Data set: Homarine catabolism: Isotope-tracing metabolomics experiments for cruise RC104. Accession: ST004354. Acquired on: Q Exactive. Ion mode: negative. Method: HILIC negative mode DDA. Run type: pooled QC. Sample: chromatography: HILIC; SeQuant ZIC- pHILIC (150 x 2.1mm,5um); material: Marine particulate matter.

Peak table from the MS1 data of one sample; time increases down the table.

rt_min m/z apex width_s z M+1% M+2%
23.17 134.9807 3.1e5 488 - - -
23.19 133.9840 2.9e5 114 - - -
23.23 190.9741 2.5e5 465 - - -
23.26 74.9925 3.7e6 534 1 13 15
23.26 132.9832 1.3e6 444 - - -
23.26 148.9608 4.3e5 224 1 12 16
23.26 206.9518 1.4e5 442 - - -
23.28 90.9700 2.2e6 537 - - -
23.35 61.1149 1.2e5 11 - - -
23.37 61.0168 1.0e5 8 - - -
23.39 61.1150 1.3e5 11 - - -
23.46 94.9917 5.4e5 245 - - -
23.49 61.9872 4.8e5 6 - - -
23.53 107.0238 8.2e5 19 - - -
23.53 61.1150 1.5e5 7 - - -
23.59 61.0167 1.5e5 6 - - -
23.67 131.0352 2.9e5 37 - - -
23.79 92.0241 1.2e6 37 - - -
23.79 61.0008 2.0e5 19 - - -
23.79 83.9928 1.2e5 35 - - -
23.80 100.0027 2.4e5 22 - - -
23.84 172.9759 1.6e5 22 - - -
23.86 238.9482 1.0e5 23 - - -
23.89 76.9900 2.8e5 13 - - -
23.89 162.0299 1.2e5 25 - - -
23.91 145.0509 6.1e5 59 - - -
23.91 142.9620 1.9e5 33 - - -
23.93 114.9851 1.6e5 31 - - -
23.95 61.0167 1.6e5 13 - - -
23.98 140.9645 1.4e6 33 - - -
24.00 156.9421 4.9e5 33 - - -
24.02 61.1149 2.2e5 16 - - -
24.02 203.0568 1.1e5 29 - - -
24.04 61.0168 2.2e5 9 - - -
24.04 141.9653 1.9e5 26 - - -
24.06 180.9572 1.8e6 38 1 12 12
24.06 61.0009 2.1e5 9 - - -
24.13 143.0451 1.7e5 25 - - -
24.14 222.9144 3.4e5 39 - - -
24.14 138.0185 1.0e5 16 - - -
